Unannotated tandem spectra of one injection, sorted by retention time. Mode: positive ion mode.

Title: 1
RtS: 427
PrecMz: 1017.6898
# 质荷比,相对强度
104.1072,108
184.0736,1000
185.0770,62
478.3299,45
496.3411,774
497.3437,208
498.3461,38
518.3222,48
522.3563,509
523.3588,153
1017.6898,250

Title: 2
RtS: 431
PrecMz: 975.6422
# 质荷比,相对强度
104.1074,198
184.0739,276
339.2930,36
478.3303,58
480.3130,34
485.2679,98
496.3403,1000
497.3446,319
498.3475,59
518.3197,58
522.3563,389
523.3578,100
544.3392,425
545.3387,95

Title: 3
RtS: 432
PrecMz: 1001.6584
# 质荷比,相对强度
104.1075,125
184.0736,166
482.3617,382
483.3653,100
504.3456,44
522.3566,1000
523.3596,281
524.3630,48

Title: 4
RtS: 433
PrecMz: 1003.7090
# 质荷比,相对强度
104.1076,144
184.0739,215
480.3468,60
482.3614,359
483.3654,97
504.3455,55
522.3563,1000
523.3599,296
524.3623,51
544.3391,65
1003.7104,71

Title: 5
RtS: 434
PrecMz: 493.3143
# 质荷比,相对强度
86.0965,44
104.1076,160
124.9998,48
184.0737,900
313.2742,49
478.3275,39
493.3142,1000

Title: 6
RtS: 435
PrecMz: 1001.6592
# 质荷比,相对强度
104.1073,153
184.0734,204
480.3472,43
482.3615,143
483.3625,36
485.2693,39
504.3467,47
522.3566,1000
523.3599,224
524.3623,52
544.3398,152
545.3405,45

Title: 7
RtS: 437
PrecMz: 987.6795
# 质荷比,相对强度
104.1072,81
184.0739,178
504.3452,46
522.3563,1000
523.3606,268
524.3634,42
544.3376,31

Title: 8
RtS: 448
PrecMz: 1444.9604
# 质荷比,相对强度
341.3057,1000
342.3089,236
343.3121,33
482.3250,665
483.3285,183
484.3318,34
963.6423,30

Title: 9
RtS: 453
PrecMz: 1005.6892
# 质荷比,相对强度
184.0738,1000
185.0770,61
506.3621,35
524.3723,972
525.3754,287
526.3788,54

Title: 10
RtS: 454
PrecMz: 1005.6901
# 质荷比,相对强度
184.0739,1000
185.0769,60
506.3623,30
524.3726,838
525.3759,238
526.3785,47

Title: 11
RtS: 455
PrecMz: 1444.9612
# 质荷比,相对强度
341.3065,203
342.3099,43
464.3152,147
465.3181,36
482.3255,1000
483.3288,248
484.3310,44
963.6433,47

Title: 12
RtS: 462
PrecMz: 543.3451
# 质荷比,相对强度
86.0970,42
104.1076,371
146.9821,189
341.3062,203
487.2803,1000
488.2834,140
506.3609,46

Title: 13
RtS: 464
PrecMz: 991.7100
# 质荷比,相对强度
104.1074,71
184.0737,139
506.3622,43
524.3721,1000
525.3752,276
526.3778,53

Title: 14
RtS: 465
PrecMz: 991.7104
# 质荷比,相对强度
104.1074,76
184.0738,146
506.3610,44
524.3719,1000
525.3755,280
526.3784,61

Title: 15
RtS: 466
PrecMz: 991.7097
# 质荷比,相对强度
104.1074,82
184.0737,169
506.3603,49
524.3719,1000
525.3751,311
526.3790,58
546.3531,52

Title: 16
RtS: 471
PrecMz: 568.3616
# 质荷比,相对强度
95.0862,44
97.1029,31
102.0552,31
129.0485,61
130.0861,110
133.0862,37
147.0585,47
227.0245,33
285.2796,48
341.3054,1000
342.3089,236
565.3714,372
566.3744,178

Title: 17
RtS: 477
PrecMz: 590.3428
# 质荷比,相对强度
120.9666,61
123.0419,88
137.0596,45
152.0685,147
170.0805,115
195.0019,97
197.0766,70
232.0341,103
247.0825,54
250.0442,272
329.1570,54
341.3055,340
342.3094,77
443.2566,185
461.2653,1000
462.2670,273
463.2656,75
590.3433,217

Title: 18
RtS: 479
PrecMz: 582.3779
# 质荷比,相对强度
85.1017,45
95.0874,55
116.0719,47
123.0428,66
137.0576,69
144.1024,463
173.0748,81
197.0794,48
242.0786,49
267.1212,50
283.1151,40
285.2807,77
323.1432,46
341.3062,1000
342.3091,204
439.3452,102
440.3490,41
558.0187,54

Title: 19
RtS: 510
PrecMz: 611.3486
# 质荷比,相对强度
123.0426,132
137.0571,53
152.0715,150
173.0745,1000
174.0772,124
175.0702,57
181.0853,46
193.0829,60
197.0771,54
209.0784,67
237.1101,66
267.1205,43
295.1166,51
323.1481,61
341.1578,42
341.3019,45
594.3165,46
609.3350,116

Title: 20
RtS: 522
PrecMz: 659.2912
# 质荷比,相对强度
123.0425,42
137.0599,37
181.0850,17
184.0723,52
195.0978,35
197.0807,36
209.0791,51
223.0932,38
271.1140,24
283.1165,27
295.1520,17
311.1449,17
323.1458,19
327.1420,16
329.1558,21
341.1559,21
385.1849,18
659.2889,1000

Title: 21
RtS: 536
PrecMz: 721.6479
# 质荷比,相对强度
88.0756,50
123.0426,34
132.1020,44
184.0737,407
209.0789,42
326.3062,1000
327.3089,245

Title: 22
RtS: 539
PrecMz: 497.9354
# 质荷比,相对强度
123.0417,84
166.9857,101
181.0849,67
184.0744,108
193.0834,53
195.0987,51
237.1092,44
267.0049,60
267.1215,37
272.9751,200
273.9793,38
298.9756,98
299.9818,41
330.9492,1000
331.9555,655
332.9518,199
333.9521,111
497.9337,117

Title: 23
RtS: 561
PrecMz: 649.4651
# 质荷比,相对强度
123.0420,114
137.0562,94
181.0850,33
184.0726,112
193.0850,39
195.0989,35
197.0779,76
209.0789,41
237.1093,40
309.1324,33
311.1468,32
323.1512,33
327.1452,36
329.1556,41
647.3291,32
647.4355,50
647.5101,32
649.4648,1000

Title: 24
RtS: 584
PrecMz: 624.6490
# 质荷比,相对强度
312.3267,1000
313.3300,222
622.0292,179
623.0317,32

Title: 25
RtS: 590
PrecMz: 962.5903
# 质荷比,相对强度
123.0420,12
184.0745,17
209.0769,11
211.0938,10
365.1060,10
519.2999,9
573.4774,10
575.5012,16
681.3448,78
682.3478,22
683.3610,60
684.3646,23
799.5333,9
962.5890,1000

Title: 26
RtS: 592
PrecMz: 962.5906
# 质荷比,相对强度
123.0415,29
137.0561,34
184.0738,58
195.1039,28
197.0796,28
209.0820,29
237.1102,26
251.1266,28
283.1196,21
425.2107,27
573.4831,27
575.5040,32
681.3442,85
683.3624,56
684.3613,24
901.7126,28
902.7439,21
962.5894,1000

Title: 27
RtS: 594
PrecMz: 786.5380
# 质荷比,相对强度
123.0418,30
184.0736,962
185.0770,53
209.0781,29
645.4871,62
646.4907,29
786.5389,1000

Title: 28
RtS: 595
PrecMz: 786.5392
# 质荷比,相对强度
123.0423,31
184.0737,850
185.0769,49
195.1001,26
645.4918,39
786.5389,1000

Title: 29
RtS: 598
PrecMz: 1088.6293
# 质荷比,相对强度
152.0708,39
220.0373,132
250.0474,34
466.1313,39
623.5039,1000
624.5074,484
625.5116,107
842.5325,161
843.5366,91
1088.6293,46

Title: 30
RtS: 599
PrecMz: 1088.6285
# 质荷比,相对强度
220.0375,146
466.1326,48
623.5037,1000
624.5075,448
625.5106,116
842.5336,146
843.5375,82
872.5456,36
890.5544,33
1088.6287,44

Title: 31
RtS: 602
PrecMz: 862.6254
# 质荷比,相对强度
123.0418,43
184.0735,458
252.2679,74
264.2695,1000
265.2730,223
282.2798,155
415.1748,127
471.2385,91
490.5001,42
502.4980,146
503.5028,59
520.5101,617
521.5128,224
527.3008,123
599.5054,131
600.5088,79
844.6161,145
845.6171,58

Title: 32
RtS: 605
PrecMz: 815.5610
# 质荷比,相对强度
123.0420,13
137.0579,20
167.9936,16
184.0737,186
186.1233,9
209.0779,16
264.2688,68
265.2725,10
282.2810,12
389.2520,12
505.3369,12
563.3825,12
621.4193,15
632.6348,12
633.6358,12
679.4659,12
813.5478,14
815.5599,1000

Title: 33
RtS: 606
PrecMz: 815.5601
# 质荷比,相对强度
117.0923,12
123.0416,16
137.0572,11
167.9929,24
181.0839,16
184.0734,170
185.0787,11
195.1003,11
197.0785,18
209.0785,15
264.2694,93
265.2711,19
282.2808,11
505.3359,15
621.4172,14
632.6357,21
679.4637,14
815.5594,1000

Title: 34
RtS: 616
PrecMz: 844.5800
# 质荷比,相对强度
123.0415,14
175.1327,11
181.0852,8
184.0734,135
185.0778,9
186.1229,11
209.0779,13
389.2487,9
425.2089,8
447.2925,13
505.3340,17
563.3766,12
621.4179,12
679.4581,9
796.5419,11
841.5837,12
842.5961,13
844.5807,1000

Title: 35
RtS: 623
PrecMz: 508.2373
# 质荷比,相对强度
95.0860,33
109.1016,56
123.1175,33
167.0892,45
225.1309,81
261.2196,38
295.2089,1000
296.2127,189
297.2091,45
341.2510,216
342.2532,64

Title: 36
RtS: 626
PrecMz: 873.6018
# 质荷比,相对强度
123.0416,22
137.0586,8
175.1317,8
184.0721,7
186.1247,12
251.1247,9
389.2533,11
447.2940,16
505.3356,18
563.3801,12
621.4117,15
679.4692,12
737.5073,14
853.5947,8
870.6318,7
871.4379,9
871.6412,8
873.6017,1000

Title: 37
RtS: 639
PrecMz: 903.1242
# 质荷比,相对强度
117.0897,14
123.0420,12
157.1237,10
220.0372,13
313.2753,36
447.2914,22
505.3320,13
599.5035,142
600.5094,72
601.5146,24
621.4172,12
679.4617,13
737.4963,15
738.5141,11
795.5403,15
818.5402,10
901.6117,17
903.1241,1000

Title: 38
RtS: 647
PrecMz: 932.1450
# 质荷比,相对强度
99.0815,10
117.0907,11
123.0419,12
157.1215,9
215.1455,12
389.2551,11
447.2896,14
505.3268,10
621.4186,14
622.0283,9
625.5194,29
626.5197,19
679.4620,13
737.5050,11
795.5422,17
853.5915,10
930.6300,25
932.1448,1000

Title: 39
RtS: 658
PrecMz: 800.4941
# 质荷比,相对强度
167.9935,1000
168.9965,94
169.9896,71
184.0728,62
279.2328,51
337.2740,119
782.4835,190
783.4857,122
784.4911,51
800.4926,114

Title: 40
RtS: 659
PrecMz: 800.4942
# 质荷比,相对强度
167.9937,1000
168.9965,91
169.9896,75
261.2212,31
279.2314,31
337.2739,119
782.4834,204
783.4871,107
784.4870,50
800.4944,136

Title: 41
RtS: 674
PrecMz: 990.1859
# 质荷比,相对强度
117.0919,8
175.1345,9
186.1224,6
215.1422,6
233.1725,8
447.2928,16
505.3305,13
563.3749,7
564.3771,6
621.4175,13
679.4610,11
737.4987,13
795.5377,11
853.5774,9
911.6263,11
969.6775,6
987.7088,7
990.1855,1000

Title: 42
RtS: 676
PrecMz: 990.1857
# 质荷比,相对强度
99.0813,8
117.0925,14
157.0997,6
157.1223,7
175.1323,7
389.2535,9
447.2886,13
563.3766,14
621.4163,15
679.4609,13
737.5006,18
795.5422,11
796.5475,10
853.5902,7
854.5716,10
911.6248,8
969.6725,7
990.1864,1000

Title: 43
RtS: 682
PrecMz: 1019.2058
# 质荷比,相对强度
99.0801,15
117.0889,9
175.1326,14
176.1414,10
389.2509,11
563.3750,14
621.4184,18
622.0316,17
679.4686,23
680.4641,10
737.4899,11
795.5490,15
841.6087,12
853.5869,10
969.6631,19
1017.2241,11
1017.6912,20
1019.2067,1000

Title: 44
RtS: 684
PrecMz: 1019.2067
# 质荷比,相对强度
117.0896,8
177.1194,8
186.1211,10
447.2998,10
505.3318,7
563.3810,17
621.4136,14
622.0202,15
679.4532,10
680.4606,10
737.4971,15
795.5426,20
853.5995,15
970.6663,7
1016.7037,8
1016.7464,9
1017.6952,13
1019.2069,1000

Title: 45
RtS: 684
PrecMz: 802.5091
# 质荷比,相对强度
109.0980,46
137.0568,54
167.9934,1000
168.9957,94
169.9881,64
195.0972,37
197.0764,45
209.0770,44
243.2111,36
335.2563,61
339.2897,156
340.2960,36
617.5204,45
784.4994,251
785.5033,132
786.5059,116
799.6238,70
802.5067,176

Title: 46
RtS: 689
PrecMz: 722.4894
# 质荷比,相对强度
439.2033,162
440.2076,58
495.2653,858
496.2696,266
497.2699,51
551.3276,1000
552.3314,375
553.3344,75
607.3896,894
608.3942,382
609.3959,87
663.4527,657
664.4553,299
665.4578,88
685.4348,322
686.4374,55

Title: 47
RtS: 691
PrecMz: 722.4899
# 质荷比,相对强度
439.2024,166
440.2075,40
495.2656,878
496.2698,283
497.2711,44
551.3278,1000
552.3311,354
553.3345,72
607.3903,951
608.3937,402
609.3973,87
663.4528,652
664.4556,319
665.4594,72
685.4348,357
686.4378,77

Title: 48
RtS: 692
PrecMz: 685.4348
# 质荷比,相对强度
329.1570,6
685.4343,1000

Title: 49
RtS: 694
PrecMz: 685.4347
# 质荷比,相对强度
683.5938,5
685.4341,1000

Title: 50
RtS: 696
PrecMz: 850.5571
# 质荷比,相对强度
109.1000,34
130.0863,159
188.1634,45
623.5023,1000
624.5060,485
625.5092,98

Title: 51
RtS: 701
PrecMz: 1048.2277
# 质荷比,相对强度
117.0900,10
157.1219,15
175.1290,23
389.2484,13
391.1939,8
505.3298,10
563.3718,10
621.4178,9
622.0218,17
679.4584,22
680.4597,8
737.5007,9
795.5320,15
853.5866,14
911.6333,13
912.6375,8
970.6845,12
1048.2253,1000

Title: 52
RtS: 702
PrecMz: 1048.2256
# 质荷比,相对强度
99.0801,14
115.0730,9
117.0907,15
175.1335,10
186.1220,18
244.1697,8
313.1972,9
447.2992,8
621.4171,24
679.4605,10
680.4623,14
737.5025,14
795.5403,19
853.5804,13
911.6107,9
1045.7424,9
1048.2266,1000

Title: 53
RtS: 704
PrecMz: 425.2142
# 质荷比,相对强度
95.0883,372
123.0836,580
130.1582,1000
135.1219,491
137.0940,420
152.0746,406
179.0707,391
181.0834,372
193.0841,628
195.0951,571
197.0774,429
368.3863,830
423.2003,453

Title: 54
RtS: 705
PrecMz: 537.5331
# 质荷比,相对强度
123.0409,32
271.2730,30
281.2939,222
282.2783,1000
283.2821,228
299.3051,188
300.3102,52
537.5343,40

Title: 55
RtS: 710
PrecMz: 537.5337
# 质荷比,相对强度
281.2937,144
282.2785,1000
283.2816,225
299.3046,193
300.3071,39

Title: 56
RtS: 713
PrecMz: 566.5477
# 质荷比,相对强度
252.2677,130
264.2672,1000
265.2720,218
282.2787,153

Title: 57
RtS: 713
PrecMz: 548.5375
# 质荷比,相对强度
86.0964,34
113.0612,48
123.0429,82
130.1579,46
181.0862,63
203.1798,33
209.0747,48
251.0898,33
252.2679,116
264.2672,1000
265.2713,181
277.1375,35
282.2811,167
283.2800,57
545.3421,36
545.3863,38

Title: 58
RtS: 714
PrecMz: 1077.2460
# 质荷比,相对强度
679.4572,40
795.5364,42
1077.2417,1000

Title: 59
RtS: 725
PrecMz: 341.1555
# 质荷比,相对强度
109.1002,129
121.0607,159
123.0408,193
165.0491,95
179.0671,111
181.0818,256
183.0625,260
193.0848,126
193.1205,137
195.0975,95
209.0773,1000
211.0935,103
222.1178,98
223.0935,95
255.1203,156
265.1003,91
339.1369,114
341.1534,320

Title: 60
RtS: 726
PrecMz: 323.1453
# 质荷比,相对强度
123.0404,120
177.0886,124
179.0673,305
183.0618,178
191.0666,346
193.0847,308
209.0759,380
219.0984,176
235.1275,275
237.1084,160
247.0962,121
263.1613,193
265.1029,596
266.1093,113
321.1332,169
321.1689,448
321.1980,240
323.1455,1000

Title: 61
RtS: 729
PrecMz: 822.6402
# 质荷比,相对强度
123.0421,69
193.0821,42
195.0974,29
197.0751,23
207.0992,32
209.0766,37
211.0940,24
237.1073,30
253.0993,38
255.1193,52
267.1199,48
349.1585,21
385.1822,37
401.1801,21
403.1894,23
415.1916,27
419.1965,32
822.6396,1000

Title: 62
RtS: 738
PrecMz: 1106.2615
# 质荷比,相对强度
679.4539,43
1106.2639,1000

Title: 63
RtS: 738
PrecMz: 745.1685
# 质荷比,相对强度
123.0417,51
181.0816,71
237.1124,52
251.1261,43
255.1180,67
311.1444,80
329.1514,118
365.1850,44
386.1788,48
387.1952,51
457.2105,46
467.8147,46
745.1712,1000

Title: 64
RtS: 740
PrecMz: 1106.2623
# 质荷比,相对强度
115.0773,39
853.5950,39
1106.2579,1000

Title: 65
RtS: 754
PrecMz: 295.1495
# 质荷比,相对强度
111.0791,72
123.0409,224
163.0743,76
165.0874,96
177.0934,101
179.0666,1000
179.1030,112
195.0964,293
207.0999,116
221.1117,77
235.0910,249
235.1317,283
236.0946,74
237.1061,885
238.1111,140
293.1339,308
293.1700,237
295.1467,231

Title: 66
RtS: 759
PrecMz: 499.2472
# 质荷比,相对强度
123.0409,1000
179.0671,418
179.1019,269
181.0836,235
193.0824,266
195.0956,308
197.0760,280
209.0754,284
237.1088,344
239.0885,200
251.1224,359
253.1022,206
255.1176,255
267.1179,206
295.1514,211
311.1411,184
497.2672,228
499.2485,253

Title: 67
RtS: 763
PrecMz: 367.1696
# 质荷比,相对强度
121.0616,263
123.0409,758
137.0559,197
163.0721,222
165.0512,243
177.0880,205
179.0660,678
181.0806,292
183.0618,381
193.0828,384
195.0962,384
209.0751,689
223.0920,402
235.0916,163
235.1269,244
237.1073,1000
365.1906,223
367.1695,210

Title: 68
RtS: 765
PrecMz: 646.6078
# 质荷比,相对强度
252.2671,117
264.2664,1000
265.2701,224
282.2765,165
283.2793,41
329.1544,31
628.5947,59
629.5967,33

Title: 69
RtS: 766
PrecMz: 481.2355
# 质荷比,相对强度
123.0414,1000
163.0706,346
179.0658,302
179.1034,252
181.0817,337
193.0812,400
209.0752,235
221.1114,208
223.0905,292
235.1291,356
237.1072,547
251.1232,423
253.0996,237
277.1391,315
295.1140,216
295.1497,497
351.1747,242
479.2752,368

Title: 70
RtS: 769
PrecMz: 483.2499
# 质荷比,相对强度
121.0618,272
123.0405,1000
137.0560,388
163.0728,309
165.0497,269
177.0843,424
179.0667,457
181.0823,428
195.0975,428
197.0769,342
209.0764,437
223.0918,317
235.1277,362
237.1076,758
255.1182,398
293.1327,277
295.1486,327
481.2419,468

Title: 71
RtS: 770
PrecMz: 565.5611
# 质荷比,相对强度
123.0398,60
137.0572,39
197.0775,42
209.0766,39
281.2928,233
282.2766,1000
283.2803,222
295.1514,37
299.3022,256
300.3059,46
307.1483,39
309.3243,184
310.3071,940
311.3104,239
323.1432,42
327.3332,292
328.3375,57
565.5598,106

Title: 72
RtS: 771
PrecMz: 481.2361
# 质荷比,相对强度
121.0615,285
123.0410,1000
137.0567,376
163.0707,295
179.0661,320
181.0815,390
193.0825,619
209.0767,417
221.1124,295
223.0923,437
233.1100,320
235.1283,395
237.1074,969
251.1246,252
253.1032,267
295.1459,496
351.1736,312
479.2621,450

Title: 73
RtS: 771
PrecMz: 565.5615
# 质荷比,相对强度
123.0401,43
193.0806,34
281.2929,182
282.2769,1000
283.2800,222
299.3025,251
300.3051,50
309.3238,175
310.3075,1000
311.3109,201
327.3336,221
328.3384,62
565.5617,76

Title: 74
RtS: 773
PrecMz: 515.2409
# 质荷比,相对强度
123.0405,1000
137.0567,315
165.0505,171
165.0890,211
179.0662,240
181.0817,379
195.0978,261
197.0772,352
209.0765,330
221.1125,263
223.0931,209
235.1292,189
237.1066,361
239.0878,172
251.1229,222
255.1171,254
267.1177,315
283.1151,171

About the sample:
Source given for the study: food metagenome
Instrument: maXis
Study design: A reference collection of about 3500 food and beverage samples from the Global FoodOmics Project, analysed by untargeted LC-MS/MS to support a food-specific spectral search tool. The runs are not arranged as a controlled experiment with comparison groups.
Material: food and beverage
Extract: ethanol
Method: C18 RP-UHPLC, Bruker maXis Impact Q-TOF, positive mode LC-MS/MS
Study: Global Foodomics dataset 3500
